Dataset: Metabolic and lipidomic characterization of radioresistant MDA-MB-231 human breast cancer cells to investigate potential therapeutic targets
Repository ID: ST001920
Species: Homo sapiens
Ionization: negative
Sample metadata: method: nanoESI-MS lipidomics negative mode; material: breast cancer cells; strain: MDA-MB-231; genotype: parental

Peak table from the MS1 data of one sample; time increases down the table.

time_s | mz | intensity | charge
116 | 831.5 | 3.3e3 | -
116 | 575.5 | 2.7e3 | -
116 | 812.4 | 2.3e3 | -
116 | 1014.6 | 2.3e3 | -
116 | 612.5 | 5.2e3 | -
116 | 559.2 | 5.2e3 | -
116 | 864.4 | 2.8e3 | -
116 | 579.8 | 2.3e3 | -
116 | 818.4 | 4.0e3 | -
116 | 567.2 | 4.0e3 | -
116 | 790.6 | 3.7e3 | 1
116 | 559.6 | 3.1e3 | -
116 | 806.7 | 3.0e3 | -
116 | 1064.6 | 2.8e3 | -
116 | 608.1 | 5.2e3 | -
116 | 540.3 | 3.2e3 | -
116 | 810.4 | 3.1e3 | -
116 | 833.9 | 2.6e3 | -
116 | 581.0 | 2.6e3 | -
117 | 748.6 | 4.3e3 | -
117 | 588.5 | 3.0e3 | -
117 | 773.5 | 2.6e3 | 1
117 | 631.2 | 2.2e3 | -
117 | 764.5 | 2.2e3 | -
117 | 558.3 | 4.0e3 | -
117 | 511.4 | 3.1e3 | -
117 | 551.8 | 2.6e3 | -
117 | 762.7 | 2.3e3 | -
117 | 583.6 | 2.5e3 | -
117 | 578.4 | 4.4e3 | -
117 | 718.7 | 3.7e3 | -
117 | 837.6 | 3.1e3 | -
117 | 589.2 | 2.9e3 | -
117 | 548.1 | 2.5e3 | -
117 | 532.9 | 2.5e3 | -
117 | 742.6 | 2.4e3 | -
117 | 888.3 | 2.3e3 | -
117 | 844.4 | 2.3e3 | -
117 | 510.8 | 3.6e3 | -
117 | 600.3 | 3.1e3 | -
118 | 539.3 | 4.3e3 | -
118 | 596.5 | 4.8e3 | -
118 | 836.8 | 3.0e3 | -
118 | 607.1 | 3.2e3 | -
118 | 632.3 | 3.1e3 | -
118 | 784.0 | 2.9e3 | -
118 | 818.0 | 2.6e3 | -
118 | 758.8 | 2.5e3 | -
118 | 818.5 | 4.2e3 | -
118 | 511.2 | 3.1e3 | -
118 | 617.4 | 2.5e3 | -
118 | 805.8 | 2.4e3 | -
118 | 582.2 | 4.3e3 | -
118 | 579.8 | 3.0e3 | -
119 | 552.3 | 3.3e3 | 1
119 | 508.6 | 2.5e3 | -
119 | 615.8 | 5.2e3 | -
119 | 539.4 | 3.1e3 | -
119 | 849.5 | 2.4e3 | -
119 | 610.4 | 5.3e3 | -
